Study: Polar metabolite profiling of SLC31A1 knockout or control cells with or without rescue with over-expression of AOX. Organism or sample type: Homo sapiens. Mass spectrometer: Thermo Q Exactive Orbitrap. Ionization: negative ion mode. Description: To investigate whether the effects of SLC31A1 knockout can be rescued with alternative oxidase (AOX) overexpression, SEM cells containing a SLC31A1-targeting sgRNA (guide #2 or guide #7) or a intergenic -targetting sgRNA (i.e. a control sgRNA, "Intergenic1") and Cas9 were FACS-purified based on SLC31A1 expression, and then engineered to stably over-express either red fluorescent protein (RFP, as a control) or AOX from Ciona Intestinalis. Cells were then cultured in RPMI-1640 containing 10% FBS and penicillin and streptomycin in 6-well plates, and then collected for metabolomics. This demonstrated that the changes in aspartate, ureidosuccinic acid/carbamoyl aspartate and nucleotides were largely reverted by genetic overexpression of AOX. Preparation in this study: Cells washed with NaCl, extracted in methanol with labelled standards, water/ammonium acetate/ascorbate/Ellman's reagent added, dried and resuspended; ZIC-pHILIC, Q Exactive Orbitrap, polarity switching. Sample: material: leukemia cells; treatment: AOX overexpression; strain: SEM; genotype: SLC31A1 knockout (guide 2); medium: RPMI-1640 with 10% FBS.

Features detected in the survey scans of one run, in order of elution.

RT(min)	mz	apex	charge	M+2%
5.32	230.008	1.3e6	-	-
5.32	173.007	1.1e6	-	-
5.32	154.048	9.6e5	-	-
5.34	396.022	1.0e6	-	-
5.34	399.968	4.4e5	-	-
5.35	122.025	9.4e5	-	-
5.37	202.987	9.5e5	-	-
5.37	138.968	9.3e5	-	-
5.37	277.009	8.9e5	-	-
5.37	246.023	7.5e5	-	-
5.39	257.945	1.2e6	-	-
5.42	87.997	1.2e6	-	-
5.42	262.984	1.2e6	-	-
5.44	399.961	4.4e5	-	-
5.44	258.042	2.9e5	-	-
5.45	760.972	7.8e5	-	-
5.47	150.002	1.4e6	-	-
5.47	189.979	6.8e5	-	-
5.50	222.982	1.2e6	-	-
5.50	261.062	6.4e5	-	-
5.50	117.019	5.5e5	-	-
5.52	179.996	1.2e6	-	-
5.52	205.974	1.0e6	-	-
5.52	198.986	5.7e5	-	-
5.55	106.996	1.6e6	-	-
5.56	258.027	6.9e5	-	-
5.57	258.097	1.3e6	-	-
5.57	197.977	9.1e5	-	-
5.57	353.975	7.4e5	-	-
5.57	153.946	5.3e5	-	-
5.59	306.957	7.2e5	-	-
5.59	306.842	3.9e5	-	-
5.59	234.970	7.2e5	-	-
5.59	88.107	5.8e5	-	-
5.62	230.009	7.9e5	-	-
5.62	199.023	5.6e5	-	-
5.64	149.998	1.1e6	-	-
5.64	159.030	1.0e6	-	-
5.64	292.965	1.0e6	-	-
5.64	255.233	8.3e5	-	-
5.64	307.128	3.7e5	-	-
5.66	594.979	5.2e5	-	-
5.67	338.958	9.7e5	-	-
5.67	108.003	6.9e5	-	-
5.67	197.481	6.7e5	-	-
5.67	289.954	5.4e5	-	-
5.67	188.984	4.4e5	-	-
5.69	277.991	1.1e6	-	-
5.69	395.995	9.5e5	-	-
5.69	87.996	9.3e5	-	-
5.69	618.959	8.6e5	-	-
5.69	121.030	7.4e5	-	-
5.69	135.030	4.0e5	-	-
5.71	394.883	9.5e5	-	-
5.71	257.938	6.0e5	-	-
5.72	154.997	1.4e6	-	-
5.72	126.968	1.3e6	-	-
5.72	262.988	9.3e5	-	-
5.72	101.024	7.7e5	-	-
5.72	167.988	6.3e5	-	-
5.72	201.997	3.3e5	-	-
5.74	260.014	3.2e5	-	-
5.74	85.030	8.6e5	-	-
5.74	111.994	6.3e5	-	-
5.74	415.011	6.2e5	-	-
5.74	201.002	5.4e5	-	-
5.74	168.046	5.4e5	-	-
5.76	257.864	5.1e5	-	-
5.77	191.020	1.6e6	-	-
5.77	258.089	1.5e6	-	-
5.77	152.984	9.3e5	-	-
5.77	87.996	7.1e5	-	-
5.77	71.014	5.8e5	-	-
5.77	241.974	4.5e5	-	-
5.77	217.021	4.3e5	-	-
5.77	234.970	4.2e5	-	-
5.77	228.998	2.0e5	-	-
5.79	395.927	6.3e5	-	-
5.79	201.021	9.7e5	-	-
5.79	197.977	9.2e5	-	-
5.79	189.992	7.1e5	-	-
5.79	212.018	6.0e5	-	-
5.79	587.996	5.0e5	-	-
5.79	244.007	3.7e5	-	-
5.82	153.946	5.5e5	-	-
5.82	230.008	3.7e5	-	-
5.82	274.000	3.3e5	-	-
5.84	112.988	1.6e6	-	-
5.84	137.105	1.6e6	-	-
5.84	258.095	1.6e6	-	-
5.84	586.993	1.4e6	-	-
5.87	145.014	1.2e6	-	-
5.87	306.967	1.2e6	-	-
5.87	232.994	1.1e6	-	-
5.87	259.970	9.9e5	-	-
5.87	123.009	5.3e5	-	-
5.87	178.988	4.7e5	-	-
5.89	106.996	1.6e6	-	-
5.89	257.866	1.0e6	-	-
5.89	102.020	8.8e5	-	-
5.89	795.942	6.8e5	-	-
5.89	205.974	6.6e5	-	-
5.89	88.106	5.9e5	-	-
5.89	78.906	5.3e5	-	-
5.89	594.979	5.2e5	-	-
5.89	235.978	4.0e5	-	-
5.89	76.748	4.0e5	-	-
5.91	258.019	8.5e5	-	-
5.91	307.016	5.6e5	-	-
5.91	395.184	1.1e6	-	-
5.91	87.996	1.1e6	-	-
5.91	225.997	9.5e5	-	-
5.91	175.486	7.5e5	-	-
5.94	215.988	5.9e5	-	-
5.94	80.965	5.2e5	-	-
5.94	353.976	5.0e5	-	-
5.96	262.988	1.0e6	-	-
5.96	201.021	7.9e5	-	-
5.96	168.046	6.9e5	-	-
5.96	307.128	5.0e5	-	-
5.96	302.016	4.3e5	-	-
5.99	147.030	1.4e6	-	-
5.99	108.003	7.4e5	-	-
5.99	197.481	6.9e5	-	-
5.99	121.030	6.1e5	-	-
5.99	234.985	5.1e5	-	-
6.01	257.946	8.7e5	-	-
6.01	229.962	4.0e5	-	-
6.01	303.957	3.3e5	-	-
6.01	153.988	1.2e6	-	-
6.01	201.002	9.9e5	-	-
6.01	822.915	8.8e5	-	-
6.01	156.996	6.8e5	-	-
6.03	306.957	9.2e5	-	-
6.03	395.927	9.1e5	-	-
6.04	258.096	1.4e6	-	-
6.04	232.986	1.1e6	-	-
6.04	152.985	9.9e5	-	-
6.04	234.970	6.0e5	-	-
6.04	306.843	4.5e5	-	-
6.06	394.883	1.3e6	-	-
6.06	256.974	1.6e6	-	-
6.06	164.018	1.2e6	-	-
6.06	228.951	8.9e5	-	-
6.06	156.001	6.9e5	-	-
6.06	169.995	5.5e5	-	-
6.06	76.748	4.6e5	-	-
6.08	258.018	8.5e5	-	-
6.09	87.997	1.3e6	-	-
6.09	812.925	1.3e6	-	-
6.09	108.004	9.6e5	-	-
6.09	189.992	7.2e5	-	-
6.09	153.946	5.1e5	-	-
6.09	167.988	4.7e5	-	-
6.09	795.942	4.3e5	-	-
6.09	257.931	3.7e5	-	-
6.11	258.027	6.9e5	-	-
6.11	307.015	6.6e5	-	-
6.11	124.987	9.1e5	-	-
6.11	179.996	6.5e5	-	-
6.11	222.982	5.9e5	-	-
6.11	235.978	4.4e5	-	-
6.13	395.050	1.2e6	-	-
6.13	395.914	1.0e6	-	-
6.13	363.997	7.5e5	-	-
6.14	175.486	1.1e6	-	-
6.14	205.974	8.8e5	-	-
6.14	201.997	5.1e5	-	-
6.18	394.882	1.2e6	-	-
6.19	278.984	1.4e6	-	-
6.19	154.995	1.0e6	-	-
6.19	197.977	8.1e5	-	-
6.19	215.988	5.9e5	-	-
6.19	234.970	4.4e5	-	-
6.21	106.996	1.6e6	-	-
6.21	812.924	1.1e6	-	-
6.21	128.035	9.1e5	-	-
6.21	352.981	8.6e5	-	-
6.21	258.098	6.0e5	-	-
6.23	306.843	4.9e5	-	-
6.23	152.984	1.0e6	-	-
6.23	202.987	7.4e5	-	-
6.26	154.996	8.8e5	-	-
6.26	88.107	6.8e5	-	-
6.26	111.994	6.1e5	-	-
6.26	122.025	5.1e5	-	-
6.26	87.009	4.4e5	-	-
6.28	396.022	8.5e5	-	-
6.28	229.962	3.8e5	-	-
6.28	307.004	1.4e6	-	-
6.28	152.985	1.1e6	-	-
6.28	175.486	8.8e5	-	-
6.28	189.992	7.1e5	-	-
6.28	244.007	5.7e5	-	-
6.28	154.047	5.1e5	-	-
6.31	123.986	8.3e5	-	-
6.31	112.988	8.3e5	-	-
6.31	78.906	5.4e5	-	-
6.31	234.985	4.1e5	-	-
6.33	261.228	3.7e5	-	-
6.33	124.987	1.2e6	-	-
6.33	154.996	1.1e6	-	-
6.33	262.983	8.8e5	-	-
6.33	198.002	7.9e5	-	-
6.33	243.990	7.8e5	-	-
6.33	212.018	6.4e5	-	-
6.33	363.997	6.2e5	-	-
6.36	257.872	1.6e6	-	-
6.36	272.002	1.3e6	-	-
6.36	416.947	1.2e6	-	-
6.36	153.946	5.6e5	-	-
6.38	258.019	8.1e5	-	-
6.38	232.994	7.3e5	-	-
6.38	88.107	8.1e5	-	-
6.38	230.995	5.9e5	-	-
6.40	277.992	1.4e6	-	-
6.40	394.884	1.4e6	-	-
6.40	303.958	2.8e5	-	-
6.41	152.985	1.0e6	-	-
6.41	307.130	5.2e5	-	-
6.43	307.015	4.9e5	-	-
6.43	306.967	1.4e6	-	-
6.43	258.097	6.4e5	-	-
6.43	156.001	6.2e5	-	-
6.43	306.844	4.3e5	-	-
6.45	257.946	7.7e5	-	-
6.46	106.996	1.4e6	-	-
6.46	202.987	5.9e5	-	-
6.46	234.970	5.8e5	-	-
6.46	229.016	4.9e5	-	-
6.48	154.996	1.4e6	-	-
6.48	258.090	1.1e6	-	-
6.48	88.107	3.9e5	-	-
6.51	154.003	7.3e5	-	-
6.53	395.036	1.5e6	-	-
6.53	395.051	9.4e5	-	-
6.53	351.012	6.2e5	-	-
6.56	258.977	9.2e5	-	-
6.56	257.873	7.6e5	-	-
6.56	112.988	6.9e5	-	-
6.56	108.003	5.7e5	-	-
6.58	335.016	3.8e5	-	-
6.58	399.960	3.4e5	-	-
6.58	98.994	2.2e5	-	-
6.60	625.952	2.4e5	-	-
6.61	122.025	6.0e5	-	-
6.63	198.015	7.0e5	-	-
6.63	316.040	2.4e5	-	-
6.63	257.938	2.1e5	-	-
6.66	277.009	4.7e5	-	-
6.66	258.093	3.6e5	-	-
6.68	269.039	1.6e6	-	-
6.68	246.023	6.5e5	-	-
6.68	369.003	2.3e5	-	-
6.71	813.927	4.8e5	-	-
6.71	229.016	4.7e5	-	-
6.73	399.961	1.5e5	-	-
6.73	217.021	7.2e5	-	-
6.73	154.003	4.6e5	-	-
6.73	270.042	2.5e5	-	-
6.73	288.918	1.9e5	-	-
6.73	256.974	1.3e5	-	-
6.75	245.015	1.6e6	-	-
6.75	276.017	1.2e6	-	-
6.75	395.052	4.6e5	-	-
6.76	584.977	3.9e5	-	-
6.76	151.994	1.5e5	-	-
6.78	812.924	1.3e6	-	-
6.78	248.974	3.1e5	-	-
6.78	167.988	2.6e5	-	-
6.78	88.107	2.0e5	-	-
6.78	257.872	1.9e5	-	-
6.78	226.009	1.4e5	-	-
6.81	247.063	1.2e6	-	-
6.81	147.030	1.2e6	-	-
6.81	760.970	9.2e5	1	-
6.81	154.985	4.6e5	-	-
6.81	154.963	4.4e5	-	-
6.81	379.978	3.0e5	-	-
6.81	246.067	2.8e5	-	-
6.81	283.264	2.7e5	-	-
6.81	288.975	2.6e5	-	-
6.81	290.057	2.0e5	-	-
6.81	378.970	1.8e5	-	-
6.81	273.062	1.8e5	-	-
6.81	301.057	1.4e5	-	-
6.83	394.884	3.1e5	-	-
6.83	146.046	1.6e6	-	-
6.83	99.009	1.4e6	-	-
6.83	321.002	1.4e6	-	-
6.83	120.999	1.3e6	-	-
6.83	165.997	1.1e6	-	-
6.83	333.047	1.0e6	1	-
6.83	163.061	9.7e5	-	-
6.83	395.176	7.7e5	-	-
6.83	159.011	7.6e5	-	-
6.83	291.053	6.7e5	-	-
6.83	247.027	5.8e5	-	-
6.83	202.041	5.3e5	-	-
6.83	245.030	3.9e5	-	-
6.83	123.009	3.5e5	-	-
6.83	126.905	2.9e5	-	-
6.83	593.960	2.9e5	-	-
6.83	814.923	2.6e5	-	-
6.83	115.040	2.4e5	-	-
6.83	103.040	2.4e5	-	-
6.83	201.026	2.3e5	-	-
6.83	625.953	2.0e5	-	-
6.83	141.019	2.0e5	-	-
6.83	237.062	1.9e5	-	-
6.83	231.014	1.7e5	-	-
6.83	378.989	1.7e5	-	-
6.83	122.007	1.7e5	-	-
6.85	291.036	1.7e5	-	-
6.85	556.983	1.4e5	-	-
6.85	307.015	1.2e5	-	-
6.86	319.048	1.4e6	-	-
6.86	115.004	1.4e6	-	-
6.86	335.063	1.1e6	1	-
6.86	363.039	6.3e5	-	-
6.86	142.015	4.7e5	-	-
6.86	76.012	3.9e5	-	-
6.86	318.052	3.8e5	-	-
6.86	362.043	2.1e5	-	-
6.86	291.008	1.8e5	-	-
6.86	382.965	1.4e5	-	-
6.86	315.072	1.2e5	-	-
6.88	287.041	5.9e5	1	-
6.88	395.036	5.4e5	-	-
6.88	367.990	5.4e5	-	-
6.88	289.056	2.1e5	-	-
6.88	359.062	1.6e5	-	-
6.88	189.041	5.0e5	-	-
6.88	594.979	4.2e5	-	-
6.88	200.998	2.7e5	-	-
6.88	280.104	2.0e5	-	-
6.88	288.918	1.7e5	-	-
6.88	126.986	9.9e4	-	-
6.90	409.044	2.5e5	-	-
6.90	320.052	1.7e5	-	-
6.90	274.025	1.5e5	-	-
6.90	406.994	1.3e5	-	-
6.90	556.026	1.1e5	-	-
6.91	121.030	9.6e5	-	-
6.91	275.022	6.4e5	-	-
6.91	71.014	5.6e5	-	-
6.91	286.920	3.9e5	-	-
6.91	108.004	2.6e5	-	-
6.91	136.041	2.4e5	-	-
6.91	361.023	2.4e5	-	-
6.91	275.004	1.8e5	-	-
6.91	137.025	1.7e5	-	-
6.91	278.013	1.7e5	-	-
6.91	151.026	1.2e5	-	-
6.91	372.957	1.1e5	-	-
6.91	523.075	9.2e4	-	-
6.91	245.982	9.1e4	-	-
6.93	555.022	4.2e5	-	-
6.93	116.072	9.4e5	-	-
6.93	207.051	5.6e5	-	-
6.93	174.013	4.6e5	-	-
6.93	152.996	3.7e5	-	-
6.93	364.973	2.5e5	-	-
6.93	126.020	1.6e5	-	-
6.93	221.067	1.4e5	-	-
6.93	123.056	1.4e5	-	-
6.93	320.063	1.3e5	-	-
6.93	157.014	1.0e5	-	-
6.93	537.009	9.1e4	-	-
6.93	100.040	8.8e4	-	-
6.95	335.017	2.1e5	-	-
6.96	122.086	9.1e5	-	-
6.96	319.068	5.2e5	1	-
6.96	83.014	3.8e5	-	-
6.96	72.993	2.2e5	-	-
6.96	116.007	2.0e5	-	-
6.96	290.033	1.8e5	-	-
6.96	219.176	1.4e5	-	-
6.96	782.950	1.3e5	-	-
6.96	153.067	1.3e5	-	-
6.96	368.983	1.3e5	-	-
6.96	377.054	1.1e5	-	-
6.96	608.978	1.1e5	-	-
6.96	319.988	1.1e5	-	-
6.96	242.177	1.0e5	-	-
6.96	726.997	9.8e4	-	-
6.96	329.052	8.0e4	-	-
6.97	503.050	1.3e5	-	-
6.98	167.005	2.8e5	-	-
6.98	304.068	1.9e5	-	-
6.98	205.036	1.7e5	-	-
6.98	176.028	1.7e5	-	-
6.98	118.030	1.6e5	-	-
6.98	431.095	1.2e5	-	-
6.98	386.973	1.1e5	-	-
6.98	201.982	1.1e5	-	-
6.98	112.999	1.0e5	-	-
6.98	273.006	9.0e4	-	-
6.98	275.077	7.4e4	-	-
7.01	85.030	1.2e6	-	-
